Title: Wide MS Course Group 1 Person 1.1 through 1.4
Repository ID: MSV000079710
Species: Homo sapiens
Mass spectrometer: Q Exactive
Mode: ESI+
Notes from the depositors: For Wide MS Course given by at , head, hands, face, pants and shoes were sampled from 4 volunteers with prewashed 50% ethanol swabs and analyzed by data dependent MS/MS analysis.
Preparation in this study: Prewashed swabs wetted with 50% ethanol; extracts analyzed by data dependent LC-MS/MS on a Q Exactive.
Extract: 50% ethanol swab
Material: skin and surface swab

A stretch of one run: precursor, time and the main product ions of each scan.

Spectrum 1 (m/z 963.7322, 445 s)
m/z,I
963.731,100

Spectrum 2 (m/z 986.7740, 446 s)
m/z,I
85.102,5
89.060,10
133.087,4
171.138,100
172.144,11

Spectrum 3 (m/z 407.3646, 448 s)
m/z,I
80.949,3
89.061,3
96.897,2
100.095,3
102.114,3
257.049,17
346.308,100
347.311,34
360.331,12
361.332,11
392.344,4
407.365,67

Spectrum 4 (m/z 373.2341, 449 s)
m/z,I
90.977,68
209.252,3
211.005,3
267.184,3
327.227,100
328.231,23
357.202,4
373.238,21

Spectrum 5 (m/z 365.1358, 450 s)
m/z,I
110.073,6
184.891,7
237.731,4
257.230,4
365.136,100

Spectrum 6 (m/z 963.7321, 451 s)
m/z,I
380.112,1
963.731,100

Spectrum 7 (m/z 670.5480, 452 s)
m/z,I
89.061,14
129.092,5
131.107,100
132.112,10
143.108,5
145.124,16
149.119,23
163.134,4
203.164,17
221.178,13
275.226,11
293.235,4
365.297,4
405.468,3

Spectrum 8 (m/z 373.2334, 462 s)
m/z,I
90.977,62
121.104,3
139.992,3
151.921,3
301.849,3
327.192,6
327.227,100
328.231,25
373.237,22

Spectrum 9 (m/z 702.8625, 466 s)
m/z,I
80.948,2
90.977,38
158.964,48
226.951,100
227.956,4
294.939,6
362.926,19
430.914,7

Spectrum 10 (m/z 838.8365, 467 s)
m/z,I
80.949,4
89.060,9
90.978,34
133.087,4
158.964,47
216.926,4
226.930,6
226.951,100
227.958,2
286.994,3
294.940,7
362.926,23
430.914,18

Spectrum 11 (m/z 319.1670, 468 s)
m/z,I
80.949,1
90.978,4
107.062,1
149.073,2
182.896,1
184.889,30
213.115,1
234.862,2
237.116,1
252.880,4
256.847,1
274.859,5
278.144,3
319.166,100

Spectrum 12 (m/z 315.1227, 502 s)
m/z,I
105.035,18
149.060,100
150.063,10

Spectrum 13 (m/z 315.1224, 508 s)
m/z,I
105.035,19
149.060,100
150.063,12

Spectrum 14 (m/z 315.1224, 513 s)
m/z,I
105.035,19
149.060,100
150.063,11

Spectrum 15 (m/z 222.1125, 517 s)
m/z,I
113.965,27
119.049,39
132.960,10
137.966,19
141.961,20
155.975,100
156.985,34
159.972,26
163.041,15
174.995,19
177.956,58
178.123,25
200.972,94
222.116,82

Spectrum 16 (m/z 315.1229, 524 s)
m/z,I
105.035,19
149.060,100
150.063,13
293.865,2
